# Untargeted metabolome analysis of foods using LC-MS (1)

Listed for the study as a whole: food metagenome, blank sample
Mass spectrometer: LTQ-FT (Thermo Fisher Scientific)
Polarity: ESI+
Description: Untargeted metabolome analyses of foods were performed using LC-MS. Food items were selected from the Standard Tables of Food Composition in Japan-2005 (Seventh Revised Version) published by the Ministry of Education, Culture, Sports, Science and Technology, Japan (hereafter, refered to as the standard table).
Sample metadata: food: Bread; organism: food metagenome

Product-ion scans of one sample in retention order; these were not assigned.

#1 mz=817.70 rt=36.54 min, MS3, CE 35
(382.586, 44)
(497.880, 88)
(524.308, 40)
(625.344, 182)
(629.837, 66)
(642.768, 46)
(643.610, 41)
(689.136, 51)
(706.424, 1000)
(707.207, 201)
(717.444, 86)
(721.806, 120)
(730.456, 34)
(733.987, 40)
(739.141, 245)
(740.908, 91)
(745.097, 652)
(747.649, 46)
(750.046, 50)
(750.897, 406)
(752.309, 290)
(756.660, 51)
(757.543, 50)
(761.362, 113)
(766.220, 83)
(768.152, 123)
(769.498, 116)
(778.946, 125)
(779.956, 196)
(784.652, 426)
(788.389, 72)
(799.741, 115)
(802.708, 75)
(804.803, 587)
(805.563, 209)
(808.312, 176)

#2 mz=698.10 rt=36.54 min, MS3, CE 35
(339.420, 51)
(363.367, 25)
(408.248, 114)
(412.841, 89)
(417.533, 52)
(422.157, 104)
(462.528, 52)
(478.126, 36)
(483.751, 165)
(484.463, 126)
(520.381, 73)
(522.332, 38)
(523.433, 36)
(535.820, 27)
(541.223, 63)
(582.577, 47)
(584.013, 198)
(588.071, 42)
(608.697, 189)
(614.224, 63)
(616.208, 30)
(631.109, 65)
(637.638, 264)
(638.561, 61)
(641.492, 89)
(643.574, 37)
(649.451, 377)
(658.806, 220)
(661.526, 378)
(666.095, 1000)
(666.786, 118)
(667.514, 66)
(670.022, 104)
(680.519, 57)
(682.668, 30)
(689.968, 25)

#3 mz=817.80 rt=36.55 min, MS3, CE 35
(351.448, 102)
(511.467, 65)
(547.532, 58)
(656.851, 71)
(679.866, 93)
(688.891, 57)
(697.563, 81)
(706.555, 1000)
(707.245, 205)
(708.749, 74)
(727.182, 85)
(730.827, 103)
(736.052, 72)
(742.554, 54)
(744.910, 159)
(745.616, 203)
(746.595, 114)
(747.296, 78)
(750.909, 104)
(752.076, 204)
(755.720, 65)
(760.975, 129)
(766.432, 89)
(768.396, 64)
(771.268, 65)
(772.676, 68)
(779.673, 210)
(780.343, 105)
(784.820, 239)
(799.991, 69)
(800.983, 110)
(802.392, 265)
(804.518, 649)
(805.121, 370)
(805.883, 338)
(807.402, 59)

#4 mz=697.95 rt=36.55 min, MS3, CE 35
(201.046, 28)
(339.125, 259)
(365.564, 50)
(392.847, 76)
(422.496, 76)
(425.459, 31)
(452.792, 45)
(470.619, 50)
(478.331, 32)
(483.953, 307)
(490.842, 106)
(493.565, 45)
(511.353, 31)
(518.378, 34)
(520.447, 247)
(521.367, 77)
(522.137, 59)
(554.161, 84)
(584.191, 143)
(595.703, 42)
(597.516, 29)
(606.652, 136)
(608.480, 608)
(609.287, 46)
(613.510, 259)
(637.729, 453)
(649.491, 224)
(650.386, 55)
(658.954, 324)
(659.906, 127)
(664.201, 54)
(666.029, 1000)
(673.378, 38)
(679.369, 35)
(681.573, 44)
(684.123, 47)

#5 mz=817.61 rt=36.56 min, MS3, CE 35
(270.638, 49)
(364.825, 44)
(404.932, 59)
(605.279, 47)
(640.878, 53)
(642.442, 82)
(643.387, 135)
(665.107, 113)
(684.387, 96)
(685.441, 100)
(688.230, 60)
(689.085, 80)
(706.400, 994)
(707.092, 110)
(713.026, 89)
(720.529, 80)
(730.882, 97)
(735.943, 180)
(738.076, 141)
(744.853, 567)
(746.074, 126)
(746.850, 65)
(747.534, 86)
(750.849, 1000)
(752.590, 416)
(757.535, 195)
(760.627, 162)
(770.181, 49)
(779.816, 156)
(782.856, 127)
(784.677, 122)
(795.759, 163)
(799.707, 72)
(802.211, 257)
(804.555, 523)
(805.482, 101)

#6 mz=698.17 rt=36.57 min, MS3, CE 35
(242.147, 112)
(319.634, 98)
(339.305, 183)
(406.429, 84)
(422.352, 178)
(423.006, 145)
(441.378, 78)
(471.918, 58)
(483.858, 426)
(497.397, 120)
(506.758, 41)
(511.428, 86)
(520.681, 400)
(521.489, 117)
(522.142, 174)
(554.453, 274)
(568.794, 97)
(581.238, 79)
(594.213, 93)
(599.352, 95)
(602.436, 171)
(608.317, 83)
(609.039, 147)
(613.658, 1000)
(619.177, 82)
(637.698, 749)
(640.417, 64)
(649.501, 327)
(650.179, 51)
(658.955, 89)
(660.618, 113)
(665.984, 662)
(667.144, 132)
(668.885, 105)
(679.239, 56)
(680.519, 72)

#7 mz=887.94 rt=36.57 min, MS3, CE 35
(354.294, 99)
(550.068, 86)
(624.511, 105)
(631.341, 90)
(681.542, 101)
(706.864, 257)
(730.304, 95)
(742.224, 124)
(757.540, 112)
(782.030, 169)
(784.467, 154)
(797.391, 133)
(800.951, 125)
(802.188, 99)
(803.157, 231)
(803.803, 99)
(805.089, 209)
(811.333, 603)
(812.064, 1000)
(812.864, 85)
(815.394, 201)
(816.202, 132)
(821.184, 392)
(822.771, 137)
(830.600, 157)
(831.991, 97)
(833.641, 139)
(839.516, 109)
(840.911, 243)
(843.729, 464)
(850.069, 102)
(855.167, 384)
(858.317, 132)
(862.566, 396)
(869.205, 127)
(872.485, 104)

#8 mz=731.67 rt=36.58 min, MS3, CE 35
(270.319, 103)
(418.816, 30)
(477.287, 48)
(497.591, 62)
(519.386, 74)
(563.923, 55)
(583.500, 121)
(645.501, 70)
(652.224, 102)
(653.477, 195)
(654.529, 55)
(656.540, 135)
(658.572, 40)
(673.138, 132)
(674.821, 149)
(678.006, 172)
(678.864, 85)
(682.256, 97)
(684.757, 435)
(689.007, 23)
(689.686, 81)
(691.142, 329)
(693.588, 34)
(694.875, 63)
(697.487, 84)
(703.019, 47)
(706.813, 119)
(707.795, 34)
(709.839, 23)
(710.550, 58)
(713.900, 41)
(716.719, 53)
(718.324, 1000)
(718.935, 83)
(722.453, 168)
(723.509, 51)

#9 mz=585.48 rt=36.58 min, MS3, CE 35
(244.538, 104)
(253.454, 123)
(310.877, 66)
(382.244, 133)
(383.336, 52)
(401.178, 66)
(410.180, 136)
(446.266, 64)
(468.366, 41)
(476.799, 115)
(490.556, 45)
(493.754, 514)
(497.471, 130)
(506.912, 368)
(511.157, 43)
(514.026, 1000)
(518.277, 17)
(523.737, 329)
(538.394, 274)
(539.258, 272)
(540.513, 293)
(542.105, 403)
(546.755, 473)
(561.147, 113)
(571.452, 71)
(575.108, 31)
(576.252, 111)
(578.173, 135)

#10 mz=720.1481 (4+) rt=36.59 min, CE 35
(422.304, 29)
(484.031, 27)
(520.586, 57)
(528.355, 28)
(584.059, 22)
(608.221, 27)
(613.795, 26)
(637.719, 55)
(649.527, 27)
(658.576, 22)
(659.192, 24)
(665.970, 109)
(670.239, 75)
(679.286, 32)
(698.077, 1000)
(699.152, 40)
(699.812, 31)
(701.117, 21)
(781.994, 51)
(811.623, 25)
(817.689, 816)
(843.523, 41)
(863.601, 23)
(875.763, 55)
(881.821, 24)
(887.739, 822)
(888.427, 44)
(893.450, 38)
(912.008, 73)
(912.643, 44)
(920.146, 53)
(930.386, 85)
(973.846, 61)
(1018.151, 36)
(1955.980, 26)
(1961.293, 22)

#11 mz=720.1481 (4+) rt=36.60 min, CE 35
(428.298, 41)
(483.801, 32)
(520.465, 52)
(608.482, 39)
(613.575, 41)
(614.254, 32)
(637.723, 103)
(649.706, 33)
(659.061, 62)
(666.059, 153)
(670.247, 62)
(679.350, 54)
(693.569, 48)
(698.088, 1000)
(699.148, 42)
(781.999, 64)
(811.797, 44)
(817.782, 874)
(818.935, 32)
(843.413, 42)
(875.560, 36)
(876.204, 30)
(887.844, 989)
(889.125, 31)
(912.141, 162)
(913.036, 45)
(920.201, 58)
(930.581, 93)
(973.829, 85)
(1018.192, 35)
(1838.585, 39)
(1940.738, 460)
(1963.527, 259)
(1966.143, 103)
(1978.688, 172)
(1999.306, 48)

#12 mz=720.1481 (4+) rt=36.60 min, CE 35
(428.379, 34)
(584.069, 24)
(613.536, 63)
(637.606, 31)
(649.277, 32)
(661.391, 25)
(665.764, 107)
(670.181, 33)
(693.428, 44)
(697.965, 1000)
(698.928, 32)
(699.583, 26)
(781.983, 44)
(817.545, 684)
(843.358, 25)
(875.448, 42)
(881.580, 30)
(887.612, 661)
(888.614, 26)
(912.191, 84)
(920.066, 36)
(930.268, 48)
(973.675, 48)
(1018.069, 61)
(1039.608, 45)
(1927.899, 44)
(1939.931, 52)
(1956.360, 171)
(1962.388, 27)
(1971.070, 55)
(1973.668, 38)
(1974.884, 36)
(1982.064, 30)
(1984.733, 24)
(1989.492, 26)
(1992.857, 47)

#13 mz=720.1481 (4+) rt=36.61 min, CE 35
(339.193, 24)
(422.419, 29)
(428.320, 46)
(483.936, 49)
(520.493, 67)
(528.291, 24)
(608.544, 32)
(613.940, 45)
(637.693, 40)
(649.520, 44)
(666.054, 125)
(670.312, 99)
(679.386, 27)
(693.610, 44)
(698.201, 1000)
(699.489, 56)
(735.606, 27)
(774.057, 26)
(782.320, 80)
(811.714, 30)
(817.875, 915)
(843.466, 57)
(875.706, 51)
(887.916, 917)
(909.515, 25)
(912.008, 73)
(912.707, 74)
(920.211, 57)
(930.527, 109)
(973.816, 56)
(1018.291, 50)
(1039.567, 26)
(1946.189, 23)
(1952.462, 40)
(1960.997, 32)
(1988.216, 41)

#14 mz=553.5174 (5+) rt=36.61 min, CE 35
(322.216, 29)
(412.763, 21)
(431.796, 20)
(435.346, 59)
(437.463, 39)
(465.601, 50)
(493.079, 13)
(494.095, 15)
(517.318, 63)
(519.583, 16)
(520.720, 242)
(521.550, 22)
(522.276, 14)
(526.685, 115)
(540.803, 22)
(543.518, 36)
(576.435, 13)
(579.096, 25)
(583.128, 434)
(611.568, 75)
(620.725, 158)
(646.381, 66)
(650.634, 1000)
(651.902, 14)
(652.673, 16)
(658.767, 49)
(662.458, 30)
(701.704, 43)
(733.979, 23)
(739.711, 89)
(777.304, 41)
(905.583, 22)
(1979.480, 24)
(1982.042, 20)
(1985.940, 21)
(1994.302, 27)

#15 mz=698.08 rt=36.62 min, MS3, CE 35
(339.196, 270)
(378.920, 78)
(405.946, 46)
(408.453, 75)
(413.368, 222)
(420.209, 70)
(423.028, 73)
(441.921, 54)
(470.989, 56)
(483.832, 621)
(484.432, 338)
(506.638, 47)
(511.461, 167)
(512.381, 93)
(513.302, 62)
(520.510, 1000)
(521.639, 130)
(554.227, 201)
(580.600, 123)
(584.183, 301)
(594.494, 144)
(606.682, 203)
(608.593, 168)
(609.344, 76)
(613.687, 506)
(614.559, 68)
(628.530, 54)
(631.479, 118)
(637.860, 186)
(649.512, 871)
(658.950, 749)
(665.955, 949)
(670.220, 377)
(679.741, 49)
(683.623, 75)
(684.525, 47)

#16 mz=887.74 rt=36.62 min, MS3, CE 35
(524.673, 89)
(595.061, 75)
(650.544, 83)
(670.100, 85)
(707.074, 95)
(730.389, 94)
(736.928, 77)
(741.817, 96)
(757.614, 112)
(771.917, 143)
(775.982, 86)
(794.764, 124)
(800.990, 247)
(803.120, 95)
(804.755, 151)
(811.488, 1000)
(812.115, 391)
(815.192, 379)
(817.446, 156)
(821.133, 832)
(822.597, 84)
(825.431, 111)
(828.540, 138)
(840.576, 105)
(841.468, 93)
(842.872, 76)
(843.964, 450)
(850.016, 213)
(853.029, 117)
(854.889, 301)
(857.998, 107)
(862.216, 298)
(867.233, 78)
(870.605, 130)
(876.347, 84)
(878.733, 125)

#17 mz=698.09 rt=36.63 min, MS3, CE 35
(339.240, 130)
(351.900, 56)
(391.303, 78)
(413.632, 175)
(463.862, 212)
(470.947, 82)
(483.858, 210)
(484.517, 75)
(502.467, 80)
(506.657, 196)
(520.648, 367)
(521.449, 127)
(522.054, 62)
(554.469, 56)
(575.656, 227)
(580.737, 89)
(584.176, 136)
(594.792, 122)
(607.238, 224)
(608.603, 489)
(613.433, 1000)
(614.099, 138)
(630.784, 105)
(633.317, 140)
(637.784, 251)
(640.867, 137)
(648.048, 99)
(649.810, 224)
(658.727, 209)
(659.468, 471)
(663.487, 107)
(666.050, 656)
(667.092, 54)
(679.525, 73)
(686.139, 127)
(687.400, 165)

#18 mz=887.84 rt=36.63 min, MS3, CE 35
(470.961, 44)
(524.228, 66)
(585.552, 41)
(641.126, 85)
(655.504, 40)
(664.595, 46)
(706.987, 40)
(732.485, 49)
(744.215, 72)
(757.397, 54)
(775.546, 119)
(789.499, 89)
(802.512, 80)
(804.643, 60)
(805.622, 139)
(807.870, 65)
(811.686, 1000)
(812.414, 72)
(815.104, 49)
(816.301, 100)
(817.325, 50)
(821.604, 53)
(822.736, 115)
(823.944, 52)
(833.569, 77)
(837.872, 93)
(838.537, 43)
(840.892, 68)
(841.523, 93)
(843.470, 445)
(844.215, 131)
(850.348, 57)
(855.436, 60)
(862.685, 131)
(870.078, 51)
(876.603, 40)

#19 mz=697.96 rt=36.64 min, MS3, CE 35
(261.070, 104)
(314.822, 176)
(339.147, 191)
(409.540, 70)
(413.368, 95)
(420.195, 81)
(422.287, 174)
(423.458, 84)
(428.731, 62)
(444.847, 169)
(459.737, 112)
(470.820, 110)
(483.956, 1000)
(488.519, 464)
(506.458, 203)
(511.477, 198)
(584.160, 180)
(606.636, 105)
(608.882, 192)
(611.356, 76)
(612.572, 62)
(613.673, 307)
(621.452, 66)
(629.621, 111)
(637.453, 967)
(640.930, 181)
(648.640, 223)
(649.604, 485)
(651.084, 93)
(659.221, 140)
(660.247, 106)
(666.039, 620)
(667.239, 76)
(668.527, 58)
(670.132, 80)
(681.050, 64)

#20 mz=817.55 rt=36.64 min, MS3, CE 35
(318.415, 103)
(414.871, 88)
(461.891, 78)
(501.565, 83)
(540.832, 90)
(594.484, 94)
(599.031, 89)
(624.466, 276)
(625.563, 151)
(641.136, 128)
(663.426, 385)
(671.247, 201)
(681.611, 176)
(698.002, 110)
(704.550, 83)
(706.568, 1000)
(730.839, 248)
(738.797, 174)
(742.927, 142)
(744.982, 224)
(746.825, 236)
(750.986, 979)
(754.839, 182)
(756.029, 123)
(757.722, 97)
(758.427, 85)
(774.976, 175)
(779.748, 234)
(784.668, 412)
(790.628, 92)
(793.759, 300)
(795.575, 199)
(800.651, 106)
(802.767, 251)
(804.696, 706)
(808.233, 282)

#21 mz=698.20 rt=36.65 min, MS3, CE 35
(339.134, 188)
(365.864, 99)
(409.042, 79)
(413.584, 220)
(422.203, 138)
(431.465, 31)
(483.925, 652)
(485.094, 68)
(488.861, 69)
(497.834, 167)
(506.401, 97)
(513.443, 46)
(515.817, 107)
(520.484, 408)
(521.821, 446)
(525.338, 33)
(536.680, 41)
(541.478, 181)
(554.279, 72)
(569.171, 74)
(584.068, 67)
(594.457, 46)
(606.364, 76)
(607.549, 79)
(608.367, 251)
(613.824, 116)
(637.839, 441)
(638.494, 99)
(641.265, 58)
(641.911, 30)
(647.857, 258)
(649.680, 259)
(659.451, 252)
(665.939, 1000)
(666.952, 93)
(670.429, 87)

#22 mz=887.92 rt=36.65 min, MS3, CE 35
(399.388, 116)
(421.011, 66)
(613.248, 78)
(694.236, 103)
(697.884, 116)
(707.136, 216)
(712.613, 68)
(730.503, 119)
(734.369, 60)
(757.411, 60)
(764.558, 103)
(768.647, 61)
(773.799, 160)
(782.068, 142)
(783.794, 149)
(784.604, 74)
(785.652, 129)
(800.948, 148)
(803.622, 124)
(804.539, 281)
(811.708, 796)
(812.477, 256)
(815.477, 230)
(817.858, 126)
(821.078, 1000)
(822.877, 188)
(827.420, 93)
(829.218, 153)
(830.948, 139)
(838.172, 84)
(840.687, 154)
(844.337, 265)
(854.921, 153)
(857.435, 60)
(862.708, 159)
(876.314, 123)

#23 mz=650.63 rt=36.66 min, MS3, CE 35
(353.710, 21)
(365.354, 26)
(370.789, 12)
(419.014, 19)
(426.966, 25)
(427.847, 14)
(431.842, 11)
(463.410, 13)
(497.542, 94)
(506.721, 100)
(507.350, 19)
(508.031, 16)
(519.603, 29)
(520.506, 19)
(530.392, 20)
(547.578, 13)
(549.892, 371)
(550.516, 16)
(564.738, 16)
(565.564, 15)
(573.517, 39)
(574.593, 14)
(577.115, 19)
(582.852, 404)
(583.496, 88)
(608.523, 13)
(611.227, 73)
(615.380, 21)
(618.333, 17)
(620.649, 1000)
(621.847, 36)
(626.361, 45)
(637.831, 45)
(638.498, 35)
(641.512, 21)
(642.286, 53)

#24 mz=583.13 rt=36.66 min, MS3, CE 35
(226.174, 119)
(260.334, 122)
(339.003, 77)
(340.495, 79)
(341.507, 52)
(355.215, 138)
(357.367, 83)
(365.383, 157)
(422.799, 61)
(431.930, 70)
(454.741, 123)
(463.998, 110)
(493.258, 174)
(506.971, 253)
(508.595, 58)
(509.940, 234)
(519.419, 1000)
(520.288, 308)
(530.208, 103)
(537.123, 150)
(539.259, 54)
(540.472, 102)
(544.862, 96)
(547.672, 53)
(549.924, 633)
(555.304, 264)
(557.539, 71)
(558.361, 168)
(562.200, 183)
(563.429, 73)
(564.776, 84)
(567.428, 394)
(571.223, 194)
(571.977, 149)
(573.716, 956)
(575.007, 71)

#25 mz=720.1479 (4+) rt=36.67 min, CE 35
(422.188, 32)
(428.254, 30)
(520.351, 61)
(608.499, 31)
(613.744, 31)
(637.783, 39)
(658.907, 72)
(665.975, 191)
(670.291, 28)
(679.198, 54)
(691.117, 28)
(692.714, 31)
(697.993, 1000)
(698.911, 90)
(735.631, 28)
(774.053, 30)
(782.203, 49)
(811.900, 37)
(817.713, 840)
(843.433, 42)
(849.955, 32)
(875.699, 44)
(887.815, 762)
(912.113, 113)
(912.749, 35)
(920.254, 57)
(930.378, 82)
(966.493, 30)
(973.683, 55)
(1018.383, 72)
(1927.589, 65)
(1956.050, 35)
(1969.402, 29)
(1972.956, 147)
(1983.282, 37)
(1991.145, 204)

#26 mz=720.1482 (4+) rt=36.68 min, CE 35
(428.373, 60)
(483.933, 22)
(520.503, 76)
(528.451, 34)
(613.688, 53)
(637.765, 50)
(649.566, 56)
(666.099, 160)
(670.399, 54)
(679.419, 26)
(698.132, 933)
(699.433, 58)
(700.509, 22)
(782.167, 55)
(812.362, 22)
(817.772, 876)
(843.504, 43)
(850.138, 35)
(875.732, 61)
(881.560, 43)
(887.831, 1000)
(889.134, 21)
(909.703, 26)
(911.998, 96)
(912.729, 58)
(920.204, 68)
(930.584, 84)
(973.475, 23)
(974.209, 39)
(1018.218, 63)
(1039.482, 24)
(1846.053, 22)
(1939.325, 117)
(1948.437, 33)
(1957.784, 52)
(1970.865, 31)

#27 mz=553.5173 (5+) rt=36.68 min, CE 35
(322.288, 25)
(435.449, 56)
(437.448, 40)
(465.713, 48)
(494.285, 27)
(506.798, 23)
(517.318, 43)
(519.524, 23)
(520.747, 335)
(526.487, 186)
(540.856, 24)
(544.048, 38)
(576.266, 25)
(578.896, 44)
(583.153, 459)
(603.082, 18)
(611.602, 82)
(620.654, 110)
(642.238, 23)
(646.350, 61)
(650.642, 1000)
(651.573, 33)
(658.697, 54)
(662.442, 43)
(701.770, 37)
(728.280, 18)
(734.173, 24)
(739.689, 82)
(740.344, 28)
(777.286, 51)
(1882.297, 61)
(1885.933, 46)
(1914.105, 74)
(1928.062, 106)
(1982.943, 60)
(1993.808, 19)

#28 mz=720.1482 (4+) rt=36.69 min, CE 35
(428.265, 30)
(520.358, 38)
(608.235, 30)
(613.659, 35)
(637.655, 44)
(649.476, 37)
(658.979, 46)
(665.942, 87)
(670.183, 49)
(679.197, 26)
(693.437, 34)
(697.947, 1000)
(699.304, 33)
(701.369, 35)
(706.386, 43)
(708.642, 42)
(735.509, 27)
(782.018, 50)
(817.573, 636)
(818.555, 25)
(843.587, 37)
(859.236, 28)
(875.844, 54)
(887.697, 593)
(912.077, 80)
(920.256, 30)
(930.216, 61)
(973.486, 37)
(1018.080, 40)
(1884.681, 35)
(1954.240, 383)
(1958.557, 129)
(1982.776, 28)
(1983.914, 115)
(1986.948, 28)
(1993.568, 83)

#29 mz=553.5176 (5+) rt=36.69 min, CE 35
(322.200, 22)
(412.779, 23)
(426.018, 17)
(435.356, 50)
(437.361, 40)
(465.740, 58)
(517.379, 67)
(520.664, 301)
(522.057, 22)
(526.447, 111)
(540.458, 17)
(544.044, 27)
(572.043, 20)
(576.634, 17)
(579.059, 27)
(583.139, 367)
(592.205, 16)
(611.708, 85)
(614.595, 17)
(620.715, 153)
(642.327, 15)
(646.426, 67)
(647.160, 29)
(650.689, 1000)
(658.704, 55)
(662.480, 32)
(701.748, 44)
(733.931, 43)
(739.814, 92)
(777.509, 86)
(888.575, 20)
(905.661, 19)
(1806.151, 28)
(1954.858, 28)
(1985.309, 35)
(1999.675, 151)

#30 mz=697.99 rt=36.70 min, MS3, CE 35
(339.365, 267)
(392.953, 111)
(413.320, 65)
(420.380, 124)
(422.427, 224)
(483.996, 120)
(511.550, 117)
(515.762, 109)
(520.374, 65)
(520.984, 134)
(521.676, 132)
(584.094, 181)
(594.546, 23)
(606.674, 104)
(608.423, 126)
(609.554, 37)
(612.262, 27)
(613.319, 396)
(613.970, 284)
(621.744, 71)
(624.573, 32)
(628.387, 61)
(633.283, 43)
(637.742, 284)
(638.356, 116)
(638.966, 27)
(640.473, 43)
(649.394, 117)
(658.915, 415)
(661.303, 75)
(662.278, 24)
(665.933, 1000)
(666.594, 83)
(670.289, 190)
(674.458, 43)
(676.431, 27)
